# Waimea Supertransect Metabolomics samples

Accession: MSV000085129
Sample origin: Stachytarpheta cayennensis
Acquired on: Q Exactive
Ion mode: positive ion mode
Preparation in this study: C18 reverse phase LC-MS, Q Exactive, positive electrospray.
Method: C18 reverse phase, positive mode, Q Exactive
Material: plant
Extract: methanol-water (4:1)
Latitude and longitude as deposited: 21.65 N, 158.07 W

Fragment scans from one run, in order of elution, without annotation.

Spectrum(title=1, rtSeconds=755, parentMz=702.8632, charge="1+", data={90.977: 40, 158.964: 49, 164.921: 1, 226.951: 100, 294.939: 5, 362.926: 17, 430.914: 5})

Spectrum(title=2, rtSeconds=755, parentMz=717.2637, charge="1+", data={142.939: 100, 158.848: 3, 164.920: 56, 232.908: 28, 246.025: 3, 342.898: 3, 358.651: 3, 581.288: 47, 649.270: 3, 673.448: 3})

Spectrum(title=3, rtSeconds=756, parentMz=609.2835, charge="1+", data={83.050: 6, 142.939: 100, 200.951: 22, 230.086: 4, 489.336: 12, 609.281: 70})

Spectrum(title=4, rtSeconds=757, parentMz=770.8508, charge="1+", data={90.977: 37, 158.964: 47, 164.920: 1, 226.951: 100, 294.938: 4, 362.926: 17, 430.913: 9})

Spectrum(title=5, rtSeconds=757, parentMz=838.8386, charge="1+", data={90.977: 31, 158.964: 48, 164.920: 2, 226.951: 100, 232.907: 1, 294.939: 5, 362.926: 22, 430.914: 18, 498.901: 2})

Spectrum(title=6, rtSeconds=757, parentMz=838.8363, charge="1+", data={90.977: 29, 158.964: 43, 226.951: 100, 294.939: 4, 362.926: 22, 430.913: 16, 498.899: 2})

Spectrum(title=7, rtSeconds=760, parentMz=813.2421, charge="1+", data={90.977: 3, 104.862: 2, 142.939: 48, 158.964: 4, 164.920: 2, 226.951: 3, 265.789: 2, 489.333: 6, 601.154: 2, 609.283: 100, 677.269: 6, 745.258: 10})

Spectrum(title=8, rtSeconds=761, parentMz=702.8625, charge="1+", data={90.977: 40, 158.964: 50, 164.920: 1, 226.951: 100, 294.939: 5, 362.926: 17, 430.914: 5})

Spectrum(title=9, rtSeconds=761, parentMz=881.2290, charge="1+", data={87.880: 2, 142.939: 47, 222.280: 2, 226.953: 3, 489.338: 5, 609.283: 100, 677.264: 5, 745.263: 11, 844.401: 2})

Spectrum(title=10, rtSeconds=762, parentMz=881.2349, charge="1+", data={90.977: 3, 96.901: 2, 142.939: 48, 158.964: 3, 226.952: 2, 303.747: 2, 389.158: 2, 427.709: 2, 489.335: 8, 609.283: 100, 632.009: 2, 650.309: 3, 677.266: 6, 694.823: 2, 745.261: 12})

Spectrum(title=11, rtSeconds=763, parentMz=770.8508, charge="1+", data={90.977: 35, 158.964: 45, 164.921: 2, 226.951: 100, 232.907: 1, 294.939: 4, 362.926: 20, 430.913: 9})

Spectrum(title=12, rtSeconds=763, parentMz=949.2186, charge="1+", data={90.977: 4, 106.940: 3, 142.939: 34, 158.965: 4, 167.792: 3, 226.952: 6, 402.164: 4, 489.336: 7, 576.783: 3, 609.283: 100, 677.270: 7, 694.409: 3, 745.258: 31, 840.296: 3})

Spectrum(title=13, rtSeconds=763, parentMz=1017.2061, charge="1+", data={90.977: 13, 138.095: 4, 142.939: 38, 158.965: 9, 195.933: 5, 210.269: 5, 226.952: 6, 309.027: 5, 339.305: 5, 370.854: 6, 489.338: 10, 609.283: 100, 677.264: 6, 745.262: 30})

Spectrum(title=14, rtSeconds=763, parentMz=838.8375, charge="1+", data={90.977: 28, 147.922: 1, 158.964: 44, 164.921: 2, 226.951: 100, 232.909: 2, 294.939: 3, 362.926: 21, 430.913: 17, 508.603: 1, 811.729: 1})

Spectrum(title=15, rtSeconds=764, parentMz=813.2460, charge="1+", data={90.977: 2, 91.953: 2, 121.101: 2, 133.101: 1, 142.939: 50, 164.921: 2, 216.200: 1, 226.951: 2, 489.333: 7, 525.211: 1, 609.283: 100, 677.269: 5, 717.292: 1, 745.256: 12, 772.180: 2})

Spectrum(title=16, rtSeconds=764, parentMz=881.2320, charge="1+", data={90.977: 3, 142.939: 50, 208.149: 2, 226.951: 3, 489.336: 6, 570.368: 2, 609.283: 100, 677.271: 6, 689.454: 2, 745.256: 15})

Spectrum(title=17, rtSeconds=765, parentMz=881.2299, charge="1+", data={80.900: 2, 90.977: 2, 102.873: 2, 142.939: 46, 226.952: 2, 489.332: 5, 534.658: 2, 609.282: 100, 677.271: 5, 745.263: 12})

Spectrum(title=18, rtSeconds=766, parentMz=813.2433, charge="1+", data={142.939: 49, 164.921: 2, 489.332: 7, 586.014: 2, 609.283: 100, 677.269: 3, 745.254: 10})

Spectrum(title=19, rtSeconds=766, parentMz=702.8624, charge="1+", data={90.977: 38, 158.964: 50, 164.920: 4, 226.951: 100, 232.908: 1, 294.939: 5, 362.926: 16, 430.916: 4})

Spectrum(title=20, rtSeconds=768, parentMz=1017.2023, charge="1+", data={75.985: 5, 90.977: 6, 93.875: 6, 100.900: 5, 142.938: 29, 158.965: 5, 188.168: 5, 222.805: 5, 226.952: 11, 415.793: 6, 489.331: 7, 609.190: 9, 609.282: 100, 745.255: 31})

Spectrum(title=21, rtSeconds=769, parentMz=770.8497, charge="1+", data={90.977: 36, 158.964: 49, 164.921: 4, 226.951: 100, 232.908: 1, 294.939: 4, 362.926: 20, 430.914: 10})

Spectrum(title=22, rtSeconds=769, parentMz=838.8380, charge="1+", data={90.977: 32, 158.964: 45, 164.921: 4, 181.142: 1, 226.951: 100, 232.908: 2, 294.939: 3, 309.013: 1, 362.926: 22, 430.914: 16, 498.902: 2})

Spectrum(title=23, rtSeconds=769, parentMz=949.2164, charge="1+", data={90.978: 7, 142.939: 38, 158.964: 8, 226.951: 8, 489.337: 5, 609.284: 100, 677.271: 6, 745.257: 22})

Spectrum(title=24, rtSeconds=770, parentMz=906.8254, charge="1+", data={90.977: 27, 158.964: 39, 164.921: 4, 208.257: 1, 226.951: 100, 232.909: 4, 294.940: 3, 300.898: 2, 362.926: 20, 371.396: 2, 410.044: 1, 430.913: 17, 456.448: 1, 498.901: 2})

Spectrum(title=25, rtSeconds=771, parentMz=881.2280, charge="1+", data={87.906: 2, 90.978: 3, 138.926: 3, 142.938: 42, 225.249: 3, 225.872: 3, 356.681: 3, 489.336: 6, 576.862: 3, 609.283: 100, 745.254: 10})

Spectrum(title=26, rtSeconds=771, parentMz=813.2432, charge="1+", data={90.977: 4, 142.939: 54, 158.964: 3, 164.921: 3, 243.793: 3, 349.160: 3, 489.336: 4, 546.849: 3, 609.283: 100, 677.269: 3, 745.252: 10})

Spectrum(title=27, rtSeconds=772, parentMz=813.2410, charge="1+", data={90.977: 5, 142.938: 43, 309.751: 3, 334.114: 3, 475.731: 3, 489.333: 5, 609.283: 100, 745.255: 11})

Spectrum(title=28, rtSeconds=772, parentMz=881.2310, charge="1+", data={90.978: 4, 113.024: 3, 142.938: 37, 158.964: 4, 200.953: 4, 226.953: 8, 524.637: 4, 609.284: 100, 677.269: 7, 745.256: 12, 764.458: 5})

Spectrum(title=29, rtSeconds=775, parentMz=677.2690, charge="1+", data={83.049: 2, 142.939: 48, 161.052: 2, 163.859: 2, 164.920: 100, 183.022: 2, 200.953: 3, 489.335: 4, 609.283: 70, 622.051: 2})

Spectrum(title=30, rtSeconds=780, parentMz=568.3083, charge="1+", data={90.977: 56, 91.980: 8, 142.938: 100, 158.964: 51, 159.968: 15, 169.975: 4, 226.952: 68, 227.955: 34, 228.956: 7, 244.966: 5, 284.296: 10, 309.014: 6, 309.045: 6, 311.294: 6, 357.349: 5, 373.720: 5})

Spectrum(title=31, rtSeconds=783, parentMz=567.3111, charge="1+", data={90.977: 51, 142.939: 35, 158.964: 54, 226.952: 100, 227.955: 2, 294.939: 2, 362.927: 6})

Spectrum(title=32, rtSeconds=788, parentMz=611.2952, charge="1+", data={135.003: 12, 142.939: 100, 144.934: 43, 351.071: 5, 354.969: 5, 467.417: 6, 611.299: 70})

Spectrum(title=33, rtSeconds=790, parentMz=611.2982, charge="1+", data={111.877: 4, 135.003: 8, 142.939: 100, 144.934: 31, 144.944: 4, 175.068: 4, 261.843: 4, 309.049: 5, 310.097: 4, 427.158: 5, 491.350: 5, 611.299: 72})

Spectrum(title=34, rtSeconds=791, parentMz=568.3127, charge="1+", data={90.977: 79, 91.981: 10, 142.939: 81, 158.964: 63, 159.968: 15, 190.216: 5, 226.952: 100, 227.955: 43, 228.956: 8, 271.969: 5})

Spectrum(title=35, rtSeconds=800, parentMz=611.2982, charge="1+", data={135.003: 8, 142.939: 100, 144.934: 13, 270.976: 7, 372.049: 5, 382.691: 5, 491.352: 5, 611.299: 72})

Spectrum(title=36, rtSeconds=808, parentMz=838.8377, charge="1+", data={90.977: 32, 158.964: 45, 164.920: 12, 226.951: 100, 232.908: 9, 294.939: 6, 300.895: 1, 362.926: 22, 362.973: 1, 430.914: 17, 498.901: 2})

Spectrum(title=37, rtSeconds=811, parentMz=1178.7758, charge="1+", data={90.977: 26, 158.964: 38, 164.921: 6, 190.850: 3, 226.951: 100, 226.972: 6, 232.908: 6, 294.936: 3, 309.001: 4, 362.928: 13, 430.913: 15, 498.904: 9})

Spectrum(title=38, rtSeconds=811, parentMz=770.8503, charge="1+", data={90.977: 37, 158.964: 48, 164.921: 10, 226.952: 100, 232.908: 5, 294.939: 4, 362.926: 20, 430.914: 10})

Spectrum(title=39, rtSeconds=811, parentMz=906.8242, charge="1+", data={90.977: 32, 158.964: 44, 164.921: 8, 226.951: 100, 232.908: 8, 294.938: 3, 300.896: 2, 308.998: 1, 362.926: 21, 430.914: 18, 498.901: 3, 634.306: 1})

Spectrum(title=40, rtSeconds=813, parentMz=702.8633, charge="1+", data={90.977: 42, 158.964: 52, 164.921: 8, 226.952: 100, 232.908: 5, 294.939: 4, 362.926: 16, 430.914: 5})

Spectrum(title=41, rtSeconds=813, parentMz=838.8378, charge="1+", data={90.977: 31, 158.964: 43, 164.920: 6, 226.952: 100, 232.908: 5, 294.938: 4, 362.926: 22, 430.914: 18, 498.900: 2})

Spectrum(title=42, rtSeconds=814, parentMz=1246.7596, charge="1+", data={90.977: 22, 121.847: 4, 158.964: 36, 226.951: 100, 308.888: 4, 362.928: 15, 430.914: 15, 498.901: 7})

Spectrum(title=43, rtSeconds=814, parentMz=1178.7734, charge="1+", data={77.973: 3, 90.977: 27, 109.861: 3, 158.964: 40, 226.952: 100, 232.910: 4, 294.939: 6, 362.928: 17, 430.912: 21, 498.905: 7, 603.634: 4, 609.389: 4, 653.285: 4, 820.065: 3, 847.785: 3, 905.971: 4, 932.403: 4})

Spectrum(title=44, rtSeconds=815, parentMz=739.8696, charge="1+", data={93.087: 5, 195.971: 49, 235.963: 29, 263.958: 100, 285.940: 49, 303.952: 24, 331.946: 45, 353.927: 52, 371.934: 9, 388.082: 7, 399.932: 31, 421.914: 33, 489.902: 21, 526.591: 7, 553.113: 7, 557.894: 7})

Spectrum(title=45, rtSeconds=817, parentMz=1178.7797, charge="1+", data={90.977: 32, 158.964: 40, 226.951: 100, 226.973: 5, 232.908: 4, 245.254: 3, 300.894: 4, 362.926: 16, 430.914: 19, 489.590: 3, 498.899: 4, 733.816: 3})

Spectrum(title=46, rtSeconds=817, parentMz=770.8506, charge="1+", data={90.977: 35, 158.964: 49, 164.920: 6, 226.951: 100, 232.908: 4, 294.939: 4, 362.926: 19, 430.914: 10})

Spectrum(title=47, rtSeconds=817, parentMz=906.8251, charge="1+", data={90.977: 30, 158.964: 46, 164.920: 5, 226.951: 100, 232.907: 4, 294.938: 3, 300.896: 2, 362.926: 20, 430.913: 16, 498.899: 3, 612.339: 1, 822.332: 1})

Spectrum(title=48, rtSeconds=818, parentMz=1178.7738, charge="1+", data={80.885: 3, 90.977: 21, 106.006: 4, 113.080: 3, 158.964: 42, 193.050: 3, 226.951: 100, 232.908: 6, 362.927: 20, 430.913: 13, 498.902: 7, 566.890: 4, 634.891: 4, 897.909: 3})

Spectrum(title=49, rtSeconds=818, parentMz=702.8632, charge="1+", data={90.977: 37, 158.964: 48, 164.921: 7, 226.951: 100, 232.908: 3, 294.939: 4, 362.926: 16, 430.914: 4})

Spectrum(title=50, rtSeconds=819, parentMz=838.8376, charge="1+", data={90.977: 31, 158.964: 45, 164.920: 6, 226.951: 100, 232.908: 3, 294.939: 4, 362.926: 24, 430.914: 18, 498.900: 2})

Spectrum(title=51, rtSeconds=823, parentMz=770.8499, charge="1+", data={90.977: 33, 158.964: 49, 164.920: 5, 226.952: 100, 232.908: 3, 294.939: 4, 362.926: 20, 430.914: 9})

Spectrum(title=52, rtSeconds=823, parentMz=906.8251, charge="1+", data={90.977: 31, 158.964: 42, 164.921: 4, 226.951: 100, 232.908: 3, 294.939: 3, 300.895: 1, 362.926: 20, 430.914: 17, 498.899: 2, 566.887: 1, 690.901: 1, 860.704: 1})

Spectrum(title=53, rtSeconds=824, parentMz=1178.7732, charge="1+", data={90.977: 26, 123.914: 3, 158.964: 31, 226.951: 100, 232.907: 3, 362.926: 19, 430.915: 14, 498.899: 4, 540.665: 3, 586.809: 3, 602.695: 3, 607.560: 3, 646.291: 4, 651.508: 3, 706.065: 3, 920.423: 3})

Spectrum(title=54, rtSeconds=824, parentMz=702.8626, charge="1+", data={90.977: 38, 158.964: 49, 164.921: 5, 226.951: 100, 232.908: 3, 294.939: 4, 362.926: 17, 430.914: 4})

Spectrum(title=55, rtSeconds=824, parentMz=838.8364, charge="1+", data={90.977: 30, 158.964: 45, 164.920: 3, 226.951: 100, 232.908: 3, 294.938: 4, 362.926: 23, 430.914: 17, 498.900: 2})

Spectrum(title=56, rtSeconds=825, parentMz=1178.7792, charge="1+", data={90.977: 25, 155.928: 4, 158.964: 43, 193.877: 3, 226.951: 100, 239.142: 3, 294.939: 6, 333.275: 3, 362.925: 16, 430.914: 16, 498.898: 7, 566.892: 4, 656.893: 4, 660.427: 4, 1016.069: 4, 1155.344: 4, 1161.391: 3})

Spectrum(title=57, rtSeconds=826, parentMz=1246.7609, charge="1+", data={90.977: 24, 158.964: 32, 226.951: 100, 300.308: 6, 362.927: 20, 419.655: 5, 420.484: 5, 430.915: 17, 529.872: 5, 881.524: 5, 976.855: 6})

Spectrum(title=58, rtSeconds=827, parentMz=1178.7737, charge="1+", data={90.977: 32, 91.953: 6, 158.964: 48, 164.921: 5, 226.952: 100, 286.839: 3, 294.941: 3, 362.926: 19, 430.915: 17, 482.957: 4, 498.895: 5, 566.889: 6, 881.588: 4})

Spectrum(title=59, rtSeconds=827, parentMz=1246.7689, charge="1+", data={90.977: 26, 103.985: 4, 158.964: 35, 226.952: 100, 242.153: 5, 254.229: 4, 264.922: 5, 294.941: 5, 295.055: 5, 362.928: 14, 430.912: 13, 481.945: 5, 498.904: 9, 533.129: 5, 566.885: 6, 984.271: 6, 1113.558: 5, 1121.743: 5})

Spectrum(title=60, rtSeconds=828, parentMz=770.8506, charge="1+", data={90.977: 36, 158.964: 46, 164.921: 3, 226.951: 100, 232.908: 2, 294.939: 4, 362.926: 19, 430.913: 10})

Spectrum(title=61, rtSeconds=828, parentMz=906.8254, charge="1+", data={90.977: 30, 158.964: 48, 164.921: 3, 226.951: 100, 232.909: 3, 294.938: 4, 362.926: 20, 430.913: 17, 498.903: 2})

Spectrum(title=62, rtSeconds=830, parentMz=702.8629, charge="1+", data={90.977: 41, 158.964: 52, 164.920: 5, 226.951: 100, 232.907: 2, 294.939: 5, 362.926: 17, 430.913: 5})

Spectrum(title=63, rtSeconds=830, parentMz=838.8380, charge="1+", data={90.977: 33, 158.964: 42, 164.920: 4, 226.951: 100, 232.908: 2, 294.938: 5, 362.926: 23, 430.913: 17, 498.900: 2})

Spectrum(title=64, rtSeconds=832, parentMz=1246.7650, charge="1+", data={90.977: 19, 158.964: 37, 226.951: 100, 323.999: 4, 362.927: 16, 430.915: 14, 935.744: 6})

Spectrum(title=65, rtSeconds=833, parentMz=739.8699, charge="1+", data={91.044: 7, 158.964: 12, 195.970: 56, 220.112: 6, 235.963: 25, 263.958: 100, 285.940: 57, 303.951: 33, 331.945: 64, 338.277: 7, 353.928: 69, 399.932: 22, 412.440: 6, 421.913: 30, 460.422: 6, 472.855: 6, 489.900: 20, 557.892: 13})

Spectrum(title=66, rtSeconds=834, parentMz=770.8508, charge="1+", data={90.977: 36, 158.964: 50, 164.920: 6, 226.951: 100, 232.908: 3, 294.939: 4, 362.926: 21, 430.913: 9})

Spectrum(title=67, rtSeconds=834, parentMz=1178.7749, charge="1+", data={90.977: 26, 97.857: 3, 112.154: 3, 114.981: 3, 158.964: 33, 164.920: 3, 226.951: 100, 271.768: 3, 294.938: 3, 295.752: 3, 362.927: 12, 393.237: 3, 430.916: 14, 446.347: 3, 498.901: 4, 521.451: 3, 566.890: 5, 622.949: 3})

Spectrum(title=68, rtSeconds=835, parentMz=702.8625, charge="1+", data={90.977: 39, 158.964: 48, 164.920: 8, 226.951: 100, 232.908: 4, 294.939: 4, 362.926: 17, 430.914: 5})

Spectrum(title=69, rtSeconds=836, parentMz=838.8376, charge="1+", data={90.977: 30, 158.964: 45, 164.920: 6, 226.951: 100, 232.908: 4, 294.939: 5, 300.895: 2, 362.926: 22, 430.914: 18, 498.898: 1})

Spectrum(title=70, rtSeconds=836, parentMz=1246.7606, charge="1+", data={90.977: 23, 120.834: 4, 158.964: 34, 226.951: 100, 226.973: 7, 361.169: 4, 362.931: 17, 409.219: 4, 430.914: 14, 527.634: 4, 859.418: 5})

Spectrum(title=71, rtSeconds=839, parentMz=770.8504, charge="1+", data={90.977: 37, 158.964: 47, 164.920: 12, 226.951: 100, 232.908: 9, 294.939: 4, 300.895: 2, 362.926: 19, 430.914: 9})

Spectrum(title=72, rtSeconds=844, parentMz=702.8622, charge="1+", data={90.977: 24, 91.947: 2, 115.964: 4, 158.964: 26, 164.921: 10, 213.932: 2, 216.923: 2, 220.935: 7, 226.951: 100, 232.908: 5, 282.906: 2, 288.922: 7, 294.939: 5, 350.893: 6, 362.926: 23, 418.879: 5, 430.915: 7, 657.027: 2})
